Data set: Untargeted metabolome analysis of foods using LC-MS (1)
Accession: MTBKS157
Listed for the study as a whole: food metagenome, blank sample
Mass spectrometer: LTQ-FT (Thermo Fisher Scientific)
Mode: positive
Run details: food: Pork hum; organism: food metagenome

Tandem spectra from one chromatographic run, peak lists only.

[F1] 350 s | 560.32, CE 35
541.9688 100
518.1091 51
484.0953 15
471.5779 52

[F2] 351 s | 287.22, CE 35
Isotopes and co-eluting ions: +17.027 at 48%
269.2595 100
245.7574 56
234.3510 43

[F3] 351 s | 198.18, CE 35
186.0353 6
180.0880 24
156.9015 100
139.9453 15
138.8566 8
128.0585 20
125.1024 17
120.9989 21
113.9969 35
110.9556 29
108.9180 13
107.0352 21
94.9693 14
93.0369 12
82.9268 42
80.9373 8
78.9685 11
68.9413 12

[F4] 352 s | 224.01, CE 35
207.1257 35
203.1064 11
193.2105 4
182.9271 100
151.9751 4

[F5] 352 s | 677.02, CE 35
660.2850 19
589.7044 100
313.6989 48

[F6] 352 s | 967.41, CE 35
921.8049 28
797.2224 61
782.9891 32
778.5374 100

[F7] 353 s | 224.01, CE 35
207.0799 31
200.7766 9
192.8685 4
182.8390 100

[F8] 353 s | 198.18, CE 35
179.9451 18
162.9989 12
156.9991 100
110.9986 33
109.9908 22
97.9316 4
96.9335 29
95.0113 28
92.9179 5
82.9471 18

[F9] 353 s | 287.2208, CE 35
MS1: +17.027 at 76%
269.0847 90
266.9353 26
245.7516 78
241.0357 100
227.2238 23
224.9644 25
222.9792 92
198.9868 25
190.9657 15
176.8416 53
134.1586 9
124.8986 26

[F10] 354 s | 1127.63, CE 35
1109.5959 29
1081.1718 61
749.1952 100
636.5847 14

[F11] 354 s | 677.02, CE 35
656.6818 100
650.1369 87
638.9952 86

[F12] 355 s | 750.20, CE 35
711.1221 100
338.7527 37

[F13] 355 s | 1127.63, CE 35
1073.2324 100
1064.1504 94
875.0914 66

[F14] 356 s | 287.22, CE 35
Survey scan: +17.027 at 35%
249.7827 100
247.1357 25
246.0488 17
243.0262 15
223.2622 20
199.0035 15
175.0050 13
172.8732 17

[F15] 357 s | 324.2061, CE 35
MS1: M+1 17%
268.1960 100

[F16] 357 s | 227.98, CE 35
186.9404 100

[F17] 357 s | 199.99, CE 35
158.9462 100

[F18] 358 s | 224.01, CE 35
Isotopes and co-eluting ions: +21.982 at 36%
208.0320 9
207.1504 70
206.0548 13
193.0322 13
182.9086 100

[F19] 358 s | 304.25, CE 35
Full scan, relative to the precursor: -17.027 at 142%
292.8806 5
287.0797 13
286.3530 13
280.8097 12
272.8299 6
263.9708 14
262.7508 100
258.8112 8
218.7896 10
199.0975 15

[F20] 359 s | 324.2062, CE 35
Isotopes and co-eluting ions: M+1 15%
268.2010 100
212.1689 5

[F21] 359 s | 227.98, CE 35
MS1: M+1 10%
186.8559 100

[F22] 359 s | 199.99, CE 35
158.8432 100

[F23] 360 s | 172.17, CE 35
153.8828 100
143.9713 7
112.9834 30
89.9561 7
59.9143 5

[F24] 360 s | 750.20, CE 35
731.7026 94
473.3322 100
356.6763 83

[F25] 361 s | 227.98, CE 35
186.9217 100

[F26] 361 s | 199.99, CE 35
182.0889 9
158.9185 100

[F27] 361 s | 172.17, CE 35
157.0114 5
154.1066 10
144.0448 10
130.8580 100
70.9613 4

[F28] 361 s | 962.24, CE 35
927.0936 13
924.2324 54
802.0343 100
340.7902 52
266.2061 6

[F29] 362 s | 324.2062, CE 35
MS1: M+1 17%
269.2196 100
268.2918 17

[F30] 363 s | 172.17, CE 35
155.1045 44
154.0747 100
148.8900 44
125.9170 36
115.8676 39
112.9973 38
89.9184 37
83.8986 6

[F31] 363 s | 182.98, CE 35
141.8351 100

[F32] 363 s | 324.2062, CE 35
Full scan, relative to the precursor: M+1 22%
307.3683 7
269.1960 100
268.1909 49
212.9052 6

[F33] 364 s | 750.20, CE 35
737.1053 39
721.0468 24
711.8542 80
708.9148 47
701.8176 100
669.5389 43

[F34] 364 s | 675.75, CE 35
640.2114 42
634.0836 100

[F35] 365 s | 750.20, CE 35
732.1027 100
716.2615 51
704.5250 24
690.4044 9
272.0403 11

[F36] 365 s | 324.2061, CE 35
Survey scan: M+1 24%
269.1959 100
268.1000 18

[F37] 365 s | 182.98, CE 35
171.1003 19
165.0871 99
159.8123 100
152.9390 9
138.9930 36
127.0060 20
122.9243 41
111.0701 13
104.9217 8
95.0656 11

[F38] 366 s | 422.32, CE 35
401.6155 100
391.1856 28
380.3372 9

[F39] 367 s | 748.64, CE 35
710.4435 100

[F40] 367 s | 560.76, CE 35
550.4237 94
498.9658 69
471.2808 52
469.4993 32
454.3070 100
450.2288 21

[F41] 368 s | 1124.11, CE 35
1077.8275 100
854.6980 16
759.1654 61

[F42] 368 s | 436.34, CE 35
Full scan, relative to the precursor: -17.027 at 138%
416.0072 21
412.8026 17
395.8330 33
391.7072 9
391.1049 100

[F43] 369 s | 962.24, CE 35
953.3923 100
904.9935 63
607.7863 41
363.9530 23

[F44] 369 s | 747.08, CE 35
667.4783 53
661.4365 100
525.9346 60
389.2277 47
294.7071 36

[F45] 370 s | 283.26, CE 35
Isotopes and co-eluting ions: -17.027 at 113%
265.8644 8
265.1121 39
262.9997 9
250.9199 9
241.8022 100
240.9800 31
225.0360 7
215.2032 10
143.0031 10
140.9368 8
96.8590 4
94.9708 15

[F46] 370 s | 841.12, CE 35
823.0490 100
796.2374 42

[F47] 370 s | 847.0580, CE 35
828.7859 100

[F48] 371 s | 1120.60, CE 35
800.9167 100
442.0475 73

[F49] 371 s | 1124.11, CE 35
1097.0278 16
1029.9208 85
917.4022 77
861.2601 98
858.2148 79
780.2452 17
779.5442 100
532.5811 21
301.2668 73

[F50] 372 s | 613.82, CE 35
596.9161 100
570.5330 54
479.0681 27

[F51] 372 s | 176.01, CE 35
159.2095 4
158.0734 100
144.0734 21
134.8771 54
118.0450 14

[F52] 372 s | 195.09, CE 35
177.0127 30
167.2183 10
151.0555 6
149.1615 8
137.9626 100
134.9384 4
132.9997 8

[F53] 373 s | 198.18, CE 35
180.9490 7
180.0344 35
156.9162 100
142.1181 27
139.1153 8
138.0762 8
135.0828 18
128.1472 17
125.1195 6
121.0231 17
111.1312 13
106.9348 21
99.8767 7
96.9455 47
94.9586 18
93.0230 16
82.9211 31
69.0023 12

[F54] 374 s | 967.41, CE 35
867.6066 100

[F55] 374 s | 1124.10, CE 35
1080.0380 100

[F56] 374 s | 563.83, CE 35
545.0629 18
531.3845 100
525.9028 57
523.0631 59
347.9435 68

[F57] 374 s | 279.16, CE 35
261.2877 11
233.0704 17
221.0992 5
204.8447 100
167.1231 10
149.0459 10

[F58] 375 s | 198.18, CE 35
189.2189 7
180.1059 4
163.1582 7
156.9196 100
139.1227 4
128.0737 9
120.9936 26
114.0208 7
110.8566 7
107.0542 14
96.8632 19
95.0687 12
85.8793 8
82.9168 8
79.0437 8
71.8979 6
71.0806 11

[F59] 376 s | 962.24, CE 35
893.8328 100

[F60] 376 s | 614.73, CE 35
605.3194 100
597.4777 16
577.9476 40
383.9543 58
